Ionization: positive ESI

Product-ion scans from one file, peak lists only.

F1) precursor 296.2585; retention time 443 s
296.2585:100

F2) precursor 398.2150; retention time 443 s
398.2150:100

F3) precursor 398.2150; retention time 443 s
72.9629:20 72.9666:33 81.0192:100 94.0269:45 118.0665:19 136.0041:18 165.1128:27 194.1159:21 210.1105:58 235.1728:21

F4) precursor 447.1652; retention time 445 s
447.1652:100

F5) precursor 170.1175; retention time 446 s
170.1176:100

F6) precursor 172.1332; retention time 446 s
172.1332:100

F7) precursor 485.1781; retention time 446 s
485.1782:100

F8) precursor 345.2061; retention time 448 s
345.2060:100

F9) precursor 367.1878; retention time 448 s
367.1876:100

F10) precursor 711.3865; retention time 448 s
711.3862:100

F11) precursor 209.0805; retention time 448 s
209.0804:100

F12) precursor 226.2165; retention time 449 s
226.2165:100

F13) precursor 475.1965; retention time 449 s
475.1964:100

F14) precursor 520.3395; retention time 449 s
520.3397:100

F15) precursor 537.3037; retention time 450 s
537.3038:100

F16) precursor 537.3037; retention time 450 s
169.2104:3 348.0763:4 386.2823:4 537.3036:100

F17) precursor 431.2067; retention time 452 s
431.2065:100

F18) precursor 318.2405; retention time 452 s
318.2404:100

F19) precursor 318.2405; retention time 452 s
97.0284:1 318.2405:100

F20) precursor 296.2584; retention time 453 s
296.2585:100

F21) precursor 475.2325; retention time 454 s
475.2325:100

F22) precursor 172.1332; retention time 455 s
172.1331:100

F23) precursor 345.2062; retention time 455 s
345.2062:100

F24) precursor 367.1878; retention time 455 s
367.1878:100

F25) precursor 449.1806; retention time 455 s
449.1806:100

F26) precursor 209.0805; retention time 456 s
209.0805:100

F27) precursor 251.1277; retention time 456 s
251.1277:100

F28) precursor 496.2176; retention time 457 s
496.2178:100

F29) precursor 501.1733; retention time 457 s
501.1732:100

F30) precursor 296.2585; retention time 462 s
296.2584:100

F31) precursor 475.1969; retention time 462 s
475.1971:100

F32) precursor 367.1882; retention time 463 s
367.1882:100

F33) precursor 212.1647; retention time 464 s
211.1575:71 212.1648:100

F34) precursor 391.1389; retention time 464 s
391.1392:100

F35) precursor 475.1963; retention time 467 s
475.1961:100

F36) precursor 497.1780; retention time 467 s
497.1779:100

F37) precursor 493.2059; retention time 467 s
493.2056:100

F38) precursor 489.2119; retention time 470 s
489.2117:100

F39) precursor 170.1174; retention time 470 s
170.1174:100

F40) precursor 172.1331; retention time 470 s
172.1331:100

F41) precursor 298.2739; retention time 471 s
298.2739:100

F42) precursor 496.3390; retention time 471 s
496.3394:100

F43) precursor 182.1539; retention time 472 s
182.1539:100

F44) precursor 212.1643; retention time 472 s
211.1570:21 212.1643:100

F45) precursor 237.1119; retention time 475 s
237.1119:100

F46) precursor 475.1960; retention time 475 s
475.1962:100

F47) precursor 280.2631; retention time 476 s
280.2631:100

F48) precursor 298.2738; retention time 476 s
298.2737:100

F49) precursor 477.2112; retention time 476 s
477.2113:100

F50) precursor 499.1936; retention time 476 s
499.1934:100

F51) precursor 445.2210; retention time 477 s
445.2212:100

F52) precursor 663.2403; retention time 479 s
663.2404:100

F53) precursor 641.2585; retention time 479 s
641.2588:100

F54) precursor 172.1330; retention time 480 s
172.1331:100

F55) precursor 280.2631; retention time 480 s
280.2632:100

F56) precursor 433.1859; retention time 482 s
433.1858:100

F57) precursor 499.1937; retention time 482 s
499.1931:100

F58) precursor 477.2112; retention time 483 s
477.2113:100

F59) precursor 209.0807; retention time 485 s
209.0807:100

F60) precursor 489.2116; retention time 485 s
489.2115:100

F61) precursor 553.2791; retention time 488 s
553.2791:100

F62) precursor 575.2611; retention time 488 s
575.2610:100

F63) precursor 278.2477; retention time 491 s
278.2476:100

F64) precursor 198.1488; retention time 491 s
198.1489:100

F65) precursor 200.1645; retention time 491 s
200.1645:100

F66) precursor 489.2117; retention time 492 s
489.2116:100

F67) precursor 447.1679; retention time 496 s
447.1676:100

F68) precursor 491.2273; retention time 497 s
491.2274:100

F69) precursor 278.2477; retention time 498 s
278.2477:100

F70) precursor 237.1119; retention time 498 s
237.1120:100

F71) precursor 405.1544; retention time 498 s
405.1543:100

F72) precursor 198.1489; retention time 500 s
198.1488:100

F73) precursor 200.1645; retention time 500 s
200.1645:100

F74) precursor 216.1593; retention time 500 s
216.1593:100
